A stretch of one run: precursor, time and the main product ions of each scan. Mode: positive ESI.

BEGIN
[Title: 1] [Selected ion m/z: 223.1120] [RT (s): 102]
mz  norm. int.
120.0863  1000
174.9895  145
103.0573  132
166.0929  118
186.0930  111
156.9764  83
184.9749  71
108.0749  70
138.9705  66
170.9683  65
END

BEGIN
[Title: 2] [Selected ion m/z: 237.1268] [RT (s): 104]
mz  norm. int.
234.9556  1000
216.9438  283
198.9331  258
120.0866  255
203.9403  127
183.9180  103
107.0545  82
169.9339  79
218.9402  65
201.9280  61
END

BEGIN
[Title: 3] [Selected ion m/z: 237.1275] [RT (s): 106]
mz  norm. int.
234.9554  1000
216.9462  338
198.9352  322
120.0860  278
107.0549  97
186.9384  87
169.9356  86
183.9163  85
174.9900  81
203.9430  80
END

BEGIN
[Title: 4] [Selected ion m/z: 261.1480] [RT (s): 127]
mz  norm. int.
84.0505  1000
86.1021  724
198.1159  356
130.0565  250
132.1082  228
234.9568  219
142.0551  179
244.9412  178
244.1215  153
248.9427  111
END

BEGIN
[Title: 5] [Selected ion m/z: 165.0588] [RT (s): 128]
mz  norm. int.
84.9654  1000
142.9885  209
133.9830  111
102.9753  108
123.0458  54
END

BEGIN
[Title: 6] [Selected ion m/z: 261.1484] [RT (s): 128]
mz  norm. int.
84.0501  1000
86.1023  812
142.0548  244
234.9558  244
198.1173  236
132.1070  186
130.0549  169
244.9409  156
236.9521  108
102.0622  107
END

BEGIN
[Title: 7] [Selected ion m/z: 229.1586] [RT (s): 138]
mz  norm. int.
116.0757  1000
86.1025  700
70.0719  412
149.0630  92
200.9523  85
174.9907  80
164.9325  74
121.0664  70
69.0762  66
117.0722  61
END

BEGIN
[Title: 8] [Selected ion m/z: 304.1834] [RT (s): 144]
mz  norm. int.
100.0811  1000
125.0643  715
145.1022  497
85.0345  404
146.0860  321
263.9077  260
74.0653  196
227.0961  190
86.1031  171
132.1086  171
END

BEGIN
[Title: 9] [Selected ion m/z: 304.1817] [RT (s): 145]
mz  norm. int.
100.0809  1000
125.0650  907
85.0345  554
145.1031  485
304.1789  485
143.0751  347
132.1060  318
263.9108  269
227.0966  263
144.1071  202
END

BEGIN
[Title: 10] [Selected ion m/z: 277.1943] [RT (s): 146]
mz  norm. int.
206.1216  1000
107.0547  514
234.9554  373
277.1947  129
216.9456  118
207.1258  116
149.0646  89
198.9352  88
252.9667  86
235.9545  60
END

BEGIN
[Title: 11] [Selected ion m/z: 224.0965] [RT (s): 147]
mz  norm. int.
107.0538  1000
184.9739  293
174.9906  224
156.9784  135
138.9675  102
161.1112  92
134.1046  69
84.0860  63
162.0628  57
121.0713  54
END

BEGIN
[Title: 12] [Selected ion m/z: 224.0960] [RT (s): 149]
mz  norm. int.
107.0543  1000
174.9894  328
184.9733  232
121.0710  163
156.9819  124
161.1132  101
138.9721  75
91.0594  68
176.9853  56
113.9698  53
END

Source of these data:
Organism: Mus musculus
Instrument: impact
Sample: extract: 50% methanol; method: LC-MS C18 positive ESI, maXis Impact; latitude and longitude as deposited: 32.84 N, 117.26 W; health: healthy; material: feces; time: day 21 post-infection; infection phase: post; treatment: uninfected control
